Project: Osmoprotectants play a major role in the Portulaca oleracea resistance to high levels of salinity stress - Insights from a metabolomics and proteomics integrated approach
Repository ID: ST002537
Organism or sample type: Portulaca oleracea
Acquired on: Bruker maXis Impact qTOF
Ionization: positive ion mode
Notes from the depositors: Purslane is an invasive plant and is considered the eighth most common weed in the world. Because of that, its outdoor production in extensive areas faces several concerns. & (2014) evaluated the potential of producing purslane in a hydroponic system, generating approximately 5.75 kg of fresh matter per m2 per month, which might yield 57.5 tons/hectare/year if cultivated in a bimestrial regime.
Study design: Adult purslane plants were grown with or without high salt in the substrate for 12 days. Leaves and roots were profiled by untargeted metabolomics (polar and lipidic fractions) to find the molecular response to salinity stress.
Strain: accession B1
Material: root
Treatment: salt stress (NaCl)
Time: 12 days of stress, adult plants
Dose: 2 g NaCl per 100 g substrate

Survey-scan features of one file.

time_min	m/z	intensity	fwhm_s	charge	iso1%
7.42	388.254	1.2e3	79	-	-
7.43	875.303	1.0e3	12	-	-
7.43	776.817	8.4e2	4	-	-
7.43	1010.733	7.4e2	7	-	-
7.43	360.323	7.9e2	9	-	-
7.44	758.554	8.3e2	16	-	-
7.44	1013.225	7.9e2	5	-	-
7.44	835.939	7.8e2	5	-	-
7.44	780.556	7.8e2	11	-	-
7.45	897.142	9.4e2	38	-	-
7.45	341.307	8.0e2	3	-	-
7.45	300.202	7.9e2	6	-	-
7.46	1071.268	7.9e2	18	-	-
7.46	642.467	7.9e2	5	-	-
7.47	436.278	1.2e3	40	-	-
7.47	836.273	1.1e3	56	-	-
7.47	489.806	1.0e3	7	-	-
7.48	471.797	9.3e2	5	-	-
7.51	486.307	1.0e3	26	-	-
7.51	797.246	9.6e2	11	-	-
7.51	926.164	9.3e2	38	-	-
7.51	354.285	9.0e2	9	-	-
7.52	471.794	1.2e3	4	-	-
7.53	430.912	1.0e3	21	-	-
7.53	295.301	9.3e2	9	-	-
7.53	778.233	8.9e2	17	-	-
7.53	832.241	9.3e2	8	-	-
7.53	495.832	7.8e2	9	-	-
7.53	438.383	7.6e2	3	-	-
7.54	855.622	1.6e3	9	-	-
7.54	316.869	9.4e2	16	-	-
7.55	984.205	1.0e3	9	-	-
7.55	353.267	1.0e3	16	-	-
7.55	461.364	9.7e2	14	-	-
7.55	913.997	8.9e2	4	-	-
7.56	393.299	1.1e3	6	-	-
7.56	954.685	8.9e2	20	-	-
7.56	722.515	8.7e2	22	-	-
7.56	372.886	7.3e2	4	-	-
7.57	479.493	1.3e3	15	-	-
